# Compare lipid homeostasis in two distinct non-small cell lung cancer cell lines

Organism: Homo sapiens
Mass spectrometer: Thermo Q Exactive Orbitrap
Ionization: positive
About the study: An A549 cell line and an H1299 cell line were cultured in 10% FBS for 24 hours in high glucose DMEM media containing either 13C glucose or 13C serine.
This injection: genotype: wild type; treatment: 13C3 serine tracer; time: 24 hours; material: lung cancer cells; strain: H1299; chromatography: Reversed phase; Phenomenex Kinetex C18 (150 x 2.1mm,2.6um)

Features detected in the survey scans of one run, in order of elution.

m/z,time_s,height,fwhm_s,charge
566.550,804,2.1e5,4,-
1152.855,804,2.0e5,5,-
702.213,804,1.7e5,3,-
576.507,804,1.6e5,5,-
593.514,804,1.6e5,8,-
1619.182,805,5.1e5,8,1
1490.152,805,4.6e5,4,1
939.286,805,4.5e5,5,-
1515.117,805,1.9e5,4,-
1557.166,805,1.1e6,5,1
560.501,805,9.9e5,5,1
1580.161,805,4.3e5,14,1
940.682,805,4.0e5,4,1
948.883,805,3.2e5,21,-
1606.179,805,3.1e5,7,1
691.511,805,1.5e5,4,-
741.559,806,9.6e5,6,-
668.618,806,9.2e5,7,1
845.600,806,6.3e5,13,-
723.660,806,4.5e5,5,-
752.520,806,4.1e5,4,-
812.557,806,4.0e5,5,1
664.527,806,3.9e5,6,1
1520.106,806,3.2e5,5,1
810.541,806,2.7e5,3,-
814.534,806,2.7e5,5,-
830.636,806,2.2e5,6,-
548.539,806,1.9e5,4,-
668.930,807,3.5e5,3,-
676.528,807,2.4e5,5,-
518.450,807,1.6e5,5,-
778.537,807,1.1e6,5,-
1452.137,807,4.7e5,5,-
1532.106,807,4.7e5,5,1
551.503,807,4.0e5,9,1
702.533,807,3.4e5,9,-
765.539,807,2.7e5,14,-
1516.069,807,2.1e5,5,1
1506.147,808,1.5e6,5,1
815.991,808,9.0e5,7,2
